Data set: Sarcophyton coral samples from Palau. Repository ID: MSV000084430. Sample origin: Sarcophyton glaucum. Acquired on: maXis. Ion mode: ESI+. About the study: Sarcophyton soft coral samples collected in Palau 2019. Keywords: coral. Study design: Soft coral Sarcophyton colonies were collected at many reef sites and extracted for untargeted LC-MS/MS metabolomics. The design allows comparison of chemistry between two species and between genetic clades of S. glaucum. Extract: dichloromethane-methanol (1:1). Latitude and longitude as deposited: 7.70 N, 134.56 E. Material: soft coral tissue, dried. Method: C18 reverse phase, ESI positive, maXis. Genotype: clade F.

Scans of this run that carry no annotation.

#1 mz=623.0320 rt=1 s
>30%: 540.0040, 623.0318. 5-30%: 289.9299, 331.9425, 351.9506, 393.9627, 413.9702, 415.9648, 455.9819, 475.9888, 477.9848, 541.0060, 558.0150. <5%: 269.9211, 287.9336, 353.9463, 457.9791, 559.0172.

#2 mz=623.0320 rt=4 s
>30%: 477.9854, 540.0035, 623.0318. 5-30%: 289.9300, 331.9431, 351.9500, 393.9622, 413.9697, 415.9656, 455.9819, 457.9796, 475.9898, 541.0063, 558.0142. <5%: 269.9217.

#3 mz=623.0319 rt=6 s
>30%: 477.9851, 540.0042, 623.0316. 5-30%: 289.9295, 331.9436, 351.9490, 393.9634, 413.9704, 415.9658, 455.9824, 475.9892, 541.0063, 558.0153. <5%: 269.9212, 457.9780.

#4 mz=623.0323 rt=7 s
>30%: 477.9857, 540.0035, 558.0146, 623.0314. 5-30%: 289.9290, 331.9424, 351.9504, 393.9625, 413.9694, 415.9649, 455.9815, 457.9774, 475.9887, 541.0052. <5%: 269.9222, 290.9142, 311.9358, 329.9472.

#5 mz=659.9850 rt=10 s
>30%: 325.2002, 339.1838, 341.1990, 343.2115, 355.1746, 357.1939. 5-30%: 326.2097, 327.2194, 340.1888, 342.1987, 344.2145, 345.2289, 353.2003, 354.2011, 355.2110, 356.1798, 359.2052, 602.0140.

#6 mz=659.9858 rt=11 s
>30%: 325.2002, 341.1974, 343.2116, 355.1801, 357.1951. 5-30%: 326.2081, 327.2169, 328.2262, 339.1838, 340.1837, 342.1962, 344.2215, 345.2231, 353.2003, 356.1808, 358.1972, 359.2079. <5%: 303.0832.

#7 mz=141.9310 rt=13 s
>30%: 97.0425, 123.0262, 135.0509. 5-30%: 71.0210, 95.0290, 109.0076, 115.0238, 117.0281, 127.0209, 127.9916, 130.0357, 131.0176, 135.9743.

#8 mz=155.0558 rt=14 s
>30%: 109.0444, 110.0519, 155.0560. 5-30%: 95.0265, 111.0580, 137.0433. <5%: 68.0111, 96.0112, 96.0297.

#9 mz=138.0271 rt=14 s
>30%: 92.0152, 94.0311, 138.0271. 5-30%: 77.9968, 79.0046, 93.0223, 96.0105, 110.0283. <5%: 65.0000, 67.0137, 80.0120, 95.0344, 97.0433, 109.0084, 111.0319, 123.0266, 125.0176, 136.0110.

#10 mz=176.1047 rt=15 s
>30%: 84.9932, 174.0891, 176.1049. 5-30%: 71.0112, 75.0066, 84.0453, 114.0601, 116.0762, 117.0240, 127.0340, 128.0779, 142.0607. <5%: 85.9954, 87.0090, 88.9887, 98.0636, 102.0227, 115.0632.

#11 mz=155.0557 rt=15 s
>30%: 109.0444, 110.0518, 155.0559. 5-30%: 95.0267, 111.0577, 137.0430. <5%: 68.0107, 96.0305, 138.0457.

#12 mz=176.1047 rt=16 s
>30%: 84.9927, 174.0891, 176.1047. 5-30%: 75.0065, 102.0233, 114.0606, 116.0757, 117.0243, 127.0338, 128.0777, 142.0608. <5%: 71.0117, 84.0459, 85.9959, 88.9892, 97.0570, 99.0107, 102.0582.

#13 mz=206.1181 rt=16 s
>30%: 206.1183. 5-30%: 82.9773, 84.9930, 87.0093, 88.0173, 88.9888, 89.0246, 115.0081, 119.0398, 146.0896, 147.0396. <5%: 71.0108, 72.9911, 82.0304, 99.0600, 128.0409, 141.0760, 170.0584.

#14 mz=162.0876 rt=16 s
>30%: 116.0762, 162.0879. 5-30%: 102.0576, 103.0062, 160.0723. <5%: 60.9904, 71.0352, 80.9558, 83.0376, 84.9928, 96.0452, 98.0632, 114.0607, 116.0214, 117.0822, 128.0771, 142.0087, 146.0549.

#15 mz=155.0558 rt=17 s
>30%: 109.0443, 110.0519, 155.0558. 5-30%: 68.0106, 95.0264, 111.0583, 137.0427. <5%: 96.0306.

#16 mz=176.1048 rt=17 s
>30%: 84.9933, 116.0765, 128.0790, 174.0884, 176.1047. 5-30%: 60.0403, 71.0103, 71.0216, 75.0056, 84.0462, 92.8659, 97.0574, 114.0603, 117.0236, 118.0320, 126.0290, 142.0584, 161.0236.

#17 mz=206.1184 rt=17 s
>30%: 82.9762, 87.0087, 88.0166, 115.0087, 206.1178. 5-30%: 68.9956, 82.0291, 84.9935, 89.0240, 119.0391, 128.0429, 141.0739, 146.0901, 147.0394. <5%: 73.9960, 88.9890, 140.0794, 142.0576.

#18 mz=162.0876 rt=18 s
>30%: 116.0770, 162.0884. 5-30%: 84.9944, 91.0207, 98.0640, 100.0436, 102.0580, 103.0084, 117.0789, 160.0696. <5%: 79.0179, 118.0522, 118.9930, 121.0593, 130.0524, 130.9877, 144.0568.

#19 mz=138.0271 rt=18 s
>30%: 92.0150, 94.0307, 138.0270. 5-30%: 64.9997, 77.9970, 79.0053, 93.0223, 95.0342, 96.0103, 110.0288, 136.0108. <5%: 65.9944, 80.0121, 97.0424, 111.0328, 119.0046, 123.0265, 125.0170.

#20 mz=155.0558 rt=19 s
>30%: 109.0443, 110.0519, 155.0559. 5-30%: 95.0265, 111.0573, 137.0432. <5%: 68.0093, 70.0259, 82.0298, 96.0123, 96.0305, 112.0631.

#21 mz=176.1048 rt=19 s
>30%: 84.9931, 114.0592, 117.0265, 128.0788, 133.0240, 174.0898, 176.1061. 5-30%: 84.0084, 92.8668, 105.0241, 108.0471, 115.0638, 116.0772, 118.0364, 134.0684, 144.0525, 159.0607, 161.0216.

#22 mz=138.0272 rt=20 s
>30%: 92.0152, 94.0312, 138.0274. 5-30%: 64.9999, 77.9970, 79.0059, 93.0227, 95.0344, 96.0103, 110.0282. <5%: 66.0057, 67.0147, 80.0132, 97.0421, 111.0291, 123.0243, 125.0173, 136.0101.

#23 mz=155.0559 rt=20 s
>30%: 109.0442, 110.0518, 155.0556. 5-30%: 95.0267, 111.0580, 137.0433. <5%: 68.0108, 72.8993, 96.0299, 138.0465.

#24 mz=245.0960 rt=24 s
>30%: 137.0434, 186.0780, 245.0964. 5-30%: 138.0489, 149.0454, 150.0503, 151.0607, 155.0281, 155.0570, 168.0647, 169.0533, 183.0515, 184.0628, 185.0680, 197.0697, 199.0474, 209.0712, 230.0687.

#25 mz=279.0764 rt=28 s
>30%: 92.0152, 108.0126, 124.0575, 155.9855, 186.0110, 204.0237. 5-30%: 95.0266, 122.0412, 213.0932, 279.0765. <5%: 107.0283, 109.0159, 123.0495, 125.0604, 156.9887, 205.0248, 206.0194, 214.0975.

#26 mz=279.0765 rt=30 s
>30%: 92.0151, 108.0124, 124.0565, 155.9845, 204.0230. 5-30%: 84.9233, 122.0404, 123.0474, 125.0637, 186.0103, 213.0928, 279.0763. <5%: 93.0231, 109.0151, 110.0280, 125.0444, 156.9887, 163.0518.

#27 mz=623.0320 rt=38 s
>30%: 477.9842, 540.0038, 623.0322. 5-30%: 289.9294, 331.9432, 351.9499, 393.9618, 413.9692, 415.9660, 455.9819, 475.9888, 541.0067, 558.0145. <5%: 290.9133, 291.9243, 353.9450, 373.9542, 457.9791.

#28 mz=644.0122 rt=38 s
>30%: 325.2027, 327.2189, 339.1828, 644.0118. 5-30%: 326.2042, 328.2163, 337.1679, 340.1873, 341.1947, 342.2023, 343.2116, 602.0219, 603.0216. <5%: 288.9076, 329.1950, 331.1953, 346.2352, 511.9335.

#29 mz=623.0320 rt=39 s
>30%: 477.9847, 540.0037, 623.0318. 5-30%: 289.9293, 331.9420, 351.9494, 393.9626, 413.9697, 415.9666, 455.9823, 457.9780, 475.9889, 541.0059, 558.0148. <5%: 269.9207, 287.9345, 290.9143, 311.9357.

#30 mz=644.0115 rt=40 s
>30%: 325.2026, 327.2185, 341.1970, 644.0125. 5-30%: 326.2083, 328.2198, 339.1829, 340.1841, 342.1999, 343.1947, 343.2123, 345.2261, 602.0208. <5%: 309.2116, 328.1907, 329.2202, 341.1624, 622.0349.

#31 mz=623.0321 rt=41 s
>30%: 477.9854, 540.0039, 623.0317. 5-30%: 289.9297, 331.9426, 351.9506, 393.9621, 413.9708, 415.9666, 455.9828, 457.9779, 475.9891, 541.0077, 558.0160. <5%: 353.9463, 478.9836.

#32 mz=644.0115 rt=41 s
>30%: 325.2019, 327.2169, 341.1960. 5-30%: 326.2043, 328.2190, 339.1834, 340.1823, 343.2137, 602.0221, 622.0301, 644.0114. <5%: 329.2234, 338.8890, 342.2039, 344.2182, 345.2348, 361.2200, 510.9330.

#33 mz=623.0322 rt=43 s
>30%: 477.9846, 540.0039, 623.0316. 5-30%: 289.9309, 331.9429, 351.9496, 353.9460, 393.9627, 413.9694, 415.9663, 455.9824, 475.9892, 541.0068, 558.0151. <5%: 125.9618, 269.9228, 411.9743, 457.9773.

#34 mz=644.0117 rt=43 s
>30%: 325.2017, 327.2183. 5-30%: 326.2060, 328.2228, 339.1830, 340.1875, 341.1979, 342.2007, 343.2125, 602.0228, 644.0125. <5%: 323.1796, 329.2317, 337.1730, 344.2249, 345.2317, 603.0253, 622.0254.

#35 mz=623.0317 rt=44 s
>30%: 477.9843, 540.0034, 623.0317. 5-30%: 331.9432, 351.9499, 393.9625, 413.9690, 415.9650, 455.9821, 457.9761, 475.9886, 541.0084, 558.0146. <5%: 289.9290, 290.9132, 559.0172.

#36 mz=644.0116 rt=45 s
>30%: 325.2029, 327.2177, 341.1974. 5-30%: 326.2064, 328.2200, 329.2336, 339.1815, 340.1849, 342.2020, 343.2140, 602.0234, 644.0118. <5%: 337.1755, 338.1673, 387.1692, 518.0159, 603.0226, 622.0260.

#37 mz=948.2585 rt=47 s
>30%: 325.2021, 327.2164, 644.0095. 5-30%: 326.2075, 328.2219, 329.2240, 622.0253. <5%: 323.1940, 345.2313, 609.9093, 623.0272, 645.0186, 823.7018.

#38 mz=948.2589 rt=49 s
>30%: 325.2020, 327.2181, 644.0091. 5-30%: 326.2049, 328.2235, 339.1863, 645.0142. <5%: 329.2317, 331.1481, 341.1951, 622.0250.

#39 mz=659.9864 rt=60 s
>30%: 325.1989, 339.1818, 341.1965, 343.2100, 355.1752, 357.1961. 5-30%: 326.2089, 327.2179, 340.1827, 342.2026, 344.2202, 345.2267, 353.1966, 355.2111, 356.1799, 358.1981, 359.1725, 602.0297.

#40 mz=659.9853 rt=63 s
>30%: 325.2014, 341.1980, 342.2032, 343.2118, 353.1982, 355.1775, 357.1945. 5-30%: 326.2061, 327.2139, 339.1798, 340.1844, 344.2234, 345.2308, 354.2045, 356.1814, 359.1760, 359.2102, 622.0260.

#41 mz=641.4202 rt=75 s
>30%: 325.2018, 327.2179, 339.1814, 341.1963. 5-30%: 326.2068, 328.2206, 337.1638, 340.1877, 602.0267. <5%: 241.1405, 323.1879, 335.1463, 342.2005, 343.2140, 387.1800, 443.9820, 536.7910, 538.0114.

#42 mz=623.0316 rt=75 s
>30%: 477.9850, 540.0037, 623.0320. 5-30%: 289.9292, 331.9430, 351.9496, 393.9622, 413.9694, 415.9644, 455.9815, 457.9783, 475.9902, 541.0057, 558.0142. <5%: 290.9155, 333.9384, 353.9474, 478.9856.

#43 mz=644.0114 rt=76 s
>30%: 325.2018, 327.2157, 339.1819. 5-30%: 326.2073, 328.2217, 340.1848, 341.1996, 342.2013, 343.1799, 343.2160, 344.2191, 602.0267, 644.0119. <5%: 325.1422, 329.2291, 337.1656, 345.2238, 603.0133.

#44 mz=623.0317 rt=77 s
>30%: 477.9855, 540.0044, 623.0320. 5-30%: 289.9298, 331.9425, 351.9501, 393.9628, 413.9705, 415.9658, 455.9814, 457.9781, 475.9886, 541.0061, 558.0153. <5%: 269.9219, 478.9806.

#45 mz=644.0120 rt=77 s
>30%: 325.2021, 327.2197, 339.1818. 5-30%: 326.2061, 328.2211, 341.1978, 342.2047, 343.2154, 602.0282, 644.0128. <5%: 323.1821, 329.2322, 340.1828, 341.1655, 344.2079, 357.1938, 603.0125, 622.0211.

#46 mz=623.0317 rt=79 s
>30%: 477.9850, 540.0034, 623.0317. 5-30%: 289.9293, 331.9424, 351.9501, 393.9626, 413.9698, 415.9663, 455.9821, 457.9783, 475.9885, 541.0055, 558.0142. <5%: 269.9227, 333.9387, 353.9442, 559.0169.

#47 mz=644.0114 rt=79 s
>30%: 325.2019, 327.2175, 341.1984, 644.0129. 5-30%: 326.2063, 328.2184, 339.1850, 340.1841, 342.2034, 343.2125, 602.0251, 622.0233. <5%: 323.1826, 329.2267, 339.1328, 345.2335, 405.1997, 603.0302.

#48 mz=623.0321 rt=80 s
>30%: 477.9839, 540.0036, 623.0313. 5-30%: 289.9298, 331.9428, 351.9495, 393.9636, 413.9693, 415.9658, 455.9816, 475.9892, 541.0067, 558.0148. <5%: 269.9214, 290.9136, 353.9444, 395.9591, 457.9783.

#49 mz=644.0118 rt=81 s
>30%: 325.2022, 326.2034, 327.2191, 341.1977, 644.0099. 5-30%: 328.2199, 339.1806, 340.1867, 341.1620, 342.2065, 343.2101, 602.0190. <5%: 343.1776, 344.2143, 345.2305, 603.0280, 619.9798, 622.0338.

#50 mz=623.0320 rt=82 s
>30%: 477.9849, 540.0035, 623.0316. 5-30%: 289.9286, 331.9423, 351.9484, 393.9633, 413.9698, 415.9656, 455.9822, 475.9889, 541.0076, 558.0158. <5%: 290.9138, 353.9434, 457.9771.

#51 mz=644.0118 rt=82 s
>30%: 325.2018, 327.2179, 339.1819, 341.2008. 5-30%: 326.2053, 328.2217, 329.2264, 342.2092, 343.2180, 602.0231, 644.0168. <5%: 224.9195, 337.1593, 340.1833, 353.2024, 373.1629, 582.0187, 622.0329.

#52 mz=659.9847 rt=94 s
>30%: 325.2023, 339.1828, 341.1984, 342.2032, 343.2118, 355.1762, 357.1940, 359.2072. 5-30%: 326.2009, 327.2181, 343.1730, 344.2173, 345.2193, 353.1971, 355.2117, 356.1833, 358.2021, 622.0273.

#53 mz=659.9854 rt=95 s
>30%: 325.2017, 339.1807, 341.1976, 343.2134, 355.1782, 357.1929, 359.2098. 5-30%: 326.2011, 327.2159, 340.1880, 342.1999, 344.2167, 345.2339, 353.1955, 354.2007, 356.1839, 358.1954, 602.0236.

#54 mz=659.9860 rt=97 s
>30%: 325.2031, 339.1815, 341.1975, 343.2136, 355.1800, 357.1932, 359.2088. 5-30%: 326.2048, 327.2170, 328.2236, 342.2003, 344.2128, 353.1958, 354.2023, 356.1773, 358.1932, 359.1778, 622.0330.

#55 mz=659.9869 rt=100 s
>30%: 325.2027, 327.2183, 339.1776, 341.2007, 343.2102, 355.1792, 357.1938, 359.2103. 5-30%: 326.1992, 340.1851, 342.2014, 344.2135, 353.1977, 354.1688, 356.1835, 358.1987, 360.2110, 622.0315.

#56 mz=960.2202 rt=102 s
>30%: 339.1823, 341.1971, 644.0125. 5-30%: 325.2076, 327.2162, 337.1666, 340.1833, 342.2034, 343.2145, 357.1945, 622.0291, 645.0191. <5%: 343.1759.

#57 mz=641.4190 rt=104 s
>30%: 325.2014, 327.2180. 5-30%: 326.2041, 328.2173, 337.1648, 339.1830, 341.1994, 343.2149, 602.0184. <5%: 323.1975, 325.1627, 340.1836, 359.1855, 359.2087, 507.1500, 582.0110, 603.0261, 622.0254.

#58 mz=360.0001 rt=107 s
>30%: 91.0201, 119.0549, 121.0698, 133.0712, 145.0742, 147.0895, 157.0729, 159.0915, 165.0672, 185.1115, 197.1107, 215.1241, 253.1826, 299.1500, 341.1666, 357.1926, 358.1928. 5-30%: 225.1489.

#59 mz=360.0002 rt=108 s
>30%: 91.0188, 105.0357, 119.0552, 121.0693, 131.0569, 133.0704, 145.0738, 147.0879, 149.0700, 157.0773, 159.0887, 171.0978, 181.0771, 197.1137, 209.1140, 344.2458, 357.1974, 358.1999.

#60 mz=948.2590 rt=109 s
>30%: 325.2028, 327.2181, 644.0087. 5-30%: 326.2066, 328.2223, 329.2307, 622.0227, 645.0134. <5%: 323.1801, 343.2160, 778.6819.

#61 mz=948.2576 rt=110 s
>30%: 325.2019, 327.2169, 644.0101. 5-30%: 326.2049, 328.2193, 329.2361. <5%: 328.1833, 343.2379, 599.1343, 645.0118, 752.8445, 753.6976, 812.2680.

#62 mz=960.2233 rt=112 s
>30%: 339.1814, 341.1986, 644.0119. 5-30%: 325.2020, 327.2092, 337.1697, 340.1833, 342.2006, 343.2154, 357.1939, 358.1887, 622.0314, 645.0151. <5%: 345.2265.

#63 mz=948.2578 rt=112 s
>30%: 325.2026, 327.2167, 644.0110. 5-30%: 326.2029, 328.2221, 329.2344, 645.0121. <5%: 330.2264, 345.2253, 464.0389, 622.0283.

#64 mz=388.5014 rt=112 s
>30%: 177.0648, 207.0781. 5-30%: 136.9941, 187.0235, 189.0825, 283.1340, 303.8828, 312.8963, 327.2164, 329.1673, 330.2037, 341.1694, 342.1720, 343.1779, 359.1793, 360.1844, 361.1901, 371.1806.

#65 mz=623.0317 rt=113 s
>30%: 477.9850, 540.0035, 623.0319. 5-30%: 289.9282, 331.9424, 351.9507, 393.9620, 413.9699, 415.9658, 455.9822, 457.9780, 475.9886, 541.0065, 558.0151. <5%: 269.9214, 333.9367, 353.9454, 395.9588.

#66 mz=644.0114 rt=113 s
>30%: 325.2013, 327.2181, 339.1828, 341.1975, 644.0121. 5-30%: 326.2057, 328.2225, 340.1865, 342.1984, 343.2094, 602.0220. <5%: 314.8721, 324.8813, 337.1694, 345.2263, 355.1424, 539.9952.

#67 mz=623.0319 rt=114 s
>30%: 477.9840, 540.0035, 623.0320. 5-30%: 289.9287, 331.9426, 351.9493, 353.9443, 393.9630, 413.9689, 415.9647, 455.9821, 457.9777, 475.9897, 541.0062, 558.0146. <5%: 269.9221, 287.9341, 290.9142.

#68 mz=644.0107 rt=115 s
>30%: 325.2025, 327.2181, 644.0139. 5-30%: 326.2044, 328.2238, 339.1840, 340.1885, 341.1980, 343.2131, 357.1953, 602.0221. <5%: 326.1345, 329.2227, 342.2012, 345.2234, 355.1825, 455.9769, 603.0143.

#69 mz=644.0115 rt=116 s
>30%: 325.2016, 327.2169, 341.1981. 5-30%: 326.2061, 328.2196, 329.2285, 339.1833, 340.1882, 343.2158, 602.0159, 644.0145. <5%: 232.2559, 337.1659, 342.1996, 344.2152, 345.1970, 474.5318, 622.0371.

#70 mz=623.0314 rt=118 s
>30%: 477.9847, 540.0040, 623.0316. 5-30%: 289.9297, 331.9427, 351.9499, 393.9622, 413.9694, 415.9651, 455.9828, 475.9893, 541.0048, 558.0145. <5%: 290.9137, 329.9468, 353.9462, 457.9773, 478.9841.

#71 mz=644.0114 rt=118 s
>30%: 325.2028, 327.2168, 339.1812. 5-30%: 326.2045, 328.2201, 341.1962, 342.2023, 343.2107, 602.0193, 644.0131. <5%: 185.9262, 323.1908, 340.1892, 344.2156, 345.2248, 357.1931, 582.0061, 603.0234.

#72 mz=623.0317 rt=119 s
>30%: 477.9846, 540.0041, 623.0321. 5-30%: 289.9293, 331.9424, 351.9499, 393.9629, 413.9701, 415.9661, 455.9826, 475.9895, 541.0060, 558.0161. <5%: 269.9216, 353.9457, 457.9784.

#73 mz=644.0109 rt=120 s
>30%: 325.2021, 326.2056, 327.2178, 341.1975. 5-30%: 328.2234, 339.1828, 340.1859, 342.2003, 343.2113, 602.0237, 644.0094. <5%: 329.2229, 337.1686, 345.2289, 357.1834, 458.9606, 603.0175, 622.0250.

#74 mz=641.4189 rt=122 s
>30%: 325.2014, 326.2048, 327.2182, 339.1822. 5-30%: 328.2226, 340.1843, 341.1964, 602.0317. <5%: 224.9108, 300.0334, 323.1805, 327.1800, 337.1673, 342.2037, 357.1976, 359.1726, 456.2574, 622.0159.
